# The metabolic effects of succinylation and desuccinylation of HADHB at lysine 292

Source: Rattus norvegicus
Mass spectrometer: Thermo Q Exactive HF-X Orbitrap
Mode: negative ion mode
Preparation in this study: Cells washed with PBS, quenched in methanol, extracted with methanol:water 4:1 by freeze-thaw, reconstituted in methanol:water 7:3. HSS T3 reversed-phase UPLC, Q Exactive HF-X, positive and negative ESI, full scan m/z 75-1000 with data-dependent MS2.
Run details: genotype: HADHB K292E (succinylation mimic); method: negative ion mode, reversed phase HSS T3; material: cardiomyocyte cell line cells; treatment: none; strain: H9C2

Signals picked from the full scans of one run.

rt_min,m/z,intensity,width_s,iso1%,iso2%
7.17,379.3137,3.6e7,4,-,-
7.17,380.3189,2.3e7,4,30,6
7.17,439.3345,7.0e6,4,-,-
7.22,297.2423,3.0e7,10,21,-
7.23,519.2494,9.5e6,5,31,38
7.24,215.1983,4.5e7,5,14,1
7.26,325.1825,5.1e7,20,19,-
7.26,353.2006,1.0e7,13,16,-
7.27,293.1778,2.3e7,13,16,-
7.28,250.1440,3.8e7,4,15,2
7.30,301.2171,1.4e7,5,24,-
7.33,437.2894,1.4e7,4,28,-
7.33,413.2467,8.2e6,4,28,33
7.33,447.0621,6.8e6,8,44,28
7.37,239.0592,4.5e7,3,-,-
7.37,223.0275,2.7e7,4,16,8
7.37,165.0398,1.1e7,3,-,-
7.37,240.0595,7.5e6,3,-,-
7.40,106.0398,2.0e7,3,6,-
7.41,327.2317,2.7e7,4,25,4
7.41,271.2282,2.1e7,5,17,-
7.42,229.2141,1.6e8,5,14,2
7.42,339.1979,3.8e7,17,21,4
7.42,337.2052,6.9e6,6,16,-
7.43,227.2008,6.5e7,5,18,-
7.43,438.9686,7.0e6,13,14,97
7.48,106.0397,9.3e7,3,-,-
7.48,83.0241,7.7e6,3,-,-
7.48,145.0504,7.0e6,3,-,-
7.50,303.2317,4.2e7,4,24,3
7.50,299.0254,8.2e6,9,23,-
7.51,253.2172,5.1e7,5,19,-
7.51,429.0488,6.5e6,11,16,61
7.54,329.2491,3.1e7,4,23,-
7.54,389.2889,1.5e7,5,23,-
7.55,106.0397,1.1e8,3,5,-
7.55,301.2164,1.7e7,5,23,-
7.55,145.0505,7.5e6,3,-,-
7.56,407.2485,9.4e6,5,35,18
7.59,279.2317,1.5e8,4,19,2
7.61,106.0397,4.1e7,3,-,-
7.62,328.2313,8.4e6,20,10,4
7.64,241.2164,4.7e7,5,15,1
7.64,365.2441,3.0e7,4,22,33
7.64,389.2889,2.1e7,7,24,3
7.67,303.2318,1.0e7,5,21,-
7.69,299.0247,6.6e6,6,27,15
7.70,305.2485,1.1e7,4,22,-
7.71,267.2329,1.7e7,5,14,-
7.71,253.2172,1.6e7,8,18,-
7.71,329.2503,8.5e6,5,23,-
7.72,106.0397,5.8e7,4,6,-
7.76,351.1825,3.9e7,4,29,12
7.76,239.0592,3.8e7,4,16,10
7.76,165.0398,2.7e7,5,-,-
7.76,223.0275,2.5e7,4,16,9
7.76,313.0785,1.5e7,5,-,-
7.80,106.0397,6.4e7,3,6,-
7.80,305.2483,1.0e7,5,23,-
7.82,331.2621,1.3e7,4,23,-
7.82,89.0234,6.3e6,13,-,-
7.84,311.2937,1.5e7,5,23,3
7.88,365.2443,1.7e7,4,24,33
7.89,585.5104,1.4e7,4,35,9
7.89,406.2436,8.0e6,8,33,-
7.90,255.2320,6.9e8,5,18,2
7.90,511.4698,2.8e7,5,37,7
7.90,299.2579,1.4e7,5,20,-
7.91,342.2464,1.6e7,11,22,7
7.96,537.4870,8.5e6,7,40,8
7.98,281.2488,4.6e8,5,21,2
7.98,563.5038,1.7e7,4,37,8
8.02,239.0592,1.2e7,12,15,10
8.02,165.0398,1.1e7,9,-,-
8.03,286.2202,1.2e7,5,19,-
8.05,393.2771,1.7e7,5,22,29
8.05,417.3216,1.3e7,5,24,-
8.07,106.0397,1.1e8,7,6,-
8.07,145.0505,8.0e6,7,7,-
8.07,83.0237,7.3e6,4,-,-
8.07,613.5439,6.8e6,5,45,9
8.08,307.2635,7.9e6,5,21,-
8.13,269.2490,9.0e6,5,17,-
8.18,356.2636,7.5e6,7,25,5
8.23,393.2768,2.0e7,5,23,31
8.23,748.5267,1.5e7,19,42,-
8.23,722.5133,1.4e7,19,45,19
8.23,750.5426,6.8e6,19,43,-
8.23,746.5083,6.4e6,20,-,-
8.24,269.2489,2.5e7,5,18,2
8.27,131.0351,7.7e6,3,6,-
8.27,145.0504,7.1e6,3,-,-
8.42,313.0783,1.6e7,4,-,-
8.42,165.0397,1.2e7,5,-,-
8.42,239.0591,1.0e7,14,-,-
8.46,131.0351,9.8e6,4,-,-
8.50,417.3215,1.4e7,5,28,5
8.50,295.2634,8.7e6,5,19,-
8.51,269.2490,3.6e7,5,19,2
8.54,131.0351,1.5e7,7,8,-
8.54,90.0086,6.5e6,3,-,-
8.56,83.0237,9.0e6,7,4,-
8.58,106.0397,2.3e8,8,6,-
8.58,130.0400,9.5e6,8,6,-
8.58,133.0507,7.5e6,6,8,-
8.64,283.2643,5.2e8,6,20,2
8.64,567.5316,2.8e7,4,39,9
8.64,319.2402,6.4e6,4,22,33
8.66,107.0349,2.3e7,6,4,-
8.66,83.0237,8.2e6,3,-,-
8.72,106.0397,2.2e8,5,6,-
8.72,145.0505,1.7e7,6,9,-
8.72,83.0238,9.4e6,5,-,-
8.72,157.0511,6.6e6,5,-,-
8.74,309.2783,2.7e7,5,24,-
8.74,485.2813,2.0e7,3,32,-
8.74,223.0275,1.1e7,8,-,-
8.74,89.0234,9.1e6,4,-,-
8.74,773.5287,7.9e6,4,-,-
8.74,367.3582,6.6e6,3,-,-
8.74,314.2511,6.5e6,3,26,-
8.75,141.0155,5.3e8,2,4,1
8.75,599.3167,5.4e7,3,30,-
8.75,619.2853,2.0e7,3,-,-
8.75,365.2665,2.0e7,4,22,-
8.75,748.5257,1.8e7,5,48,-
8.75,156.9899,1.6e7,2,-,-
8.75,722.5134,1.5e7,6,51,-
8.75,248.0799,1.4e7,2,24,-
8.75,273.1274,1.3e7,2,25,-
8.75,134.0459,1.2e7,9,-,-
8.75,509.2845,1.2e7,3,24,-
8.75,483.2735,1.1e7,4,22,-
8.75,597.3055,1.1e7,3,-,-
8.75,464.3131,1.0e7,4,-,-
8.75,750.5425,9.1e6,6,41,-
8.75,746.5082,8.2e6,7,68,-
8.75,116.9710,7.4e6,3,-,-
8.75,621.2997,7.3e6,2,-,-
8.75,857.5192,6.7e6,3,39,-
8.75,697.3591,6.3e6,2,-,-
8.77,217.0023,3.6e7,5,6,-
8.77,235.9723,1.3e7,4,-,-
8.77,885.5504,9.3e6,4,53,17
8.77,339.1979,9.1e6,5,27,-
8.77,201.0241,9.0e6,3,16,-
8.77,480.3103,8.9e6,5,16,-
8.77,314.9787,7.5e6,2,-,-
8.77,299.0052,6.7e6,2,-,-
8.78,232.9738,6.5e7,5,8,90
8.78,236.9696,2.2e7,3,9,13
8.78,128.0338,2.0e7,21,7,-
8.78,208.9300,1.1e7,35,-,-
8.78,325.1832,1.0e7,5,20,-
8.78,231.9770,8.6e6,4,-,-
8.78,790.5588,7.3e6,5,49,-
8.78,311.1670,7.1e6,5,21,-
8.79,761.5787,1.5e7,7,47,24
8.79,818.5951,1.3e7,6,47,20
8.79,281.2487,1.1e7,14,22,-
8.79,844.6072,7.0e6,6,51,-
8.82,112.0506,1.1e7,41,5,-
8.82,78.9579,8.1e6,4,-,-
8.85,88.0394,7.2e6,14,-,-
8.87,160.8413,6.3e6,35,-,-
8.93,201.9562,1.1e7,7,-,-
8.93,158.9379,9.6e6,7,10,4
8.93,114.9331,8.7e6,24,-,-
8.94,116.9276,1.8e8,22,-,-
8.94,117.9276,2.2e7,22,8,-
8.95,547.9581,7.0e6,25,15,12
9.44,83.0238,9.5e6,5,6,-
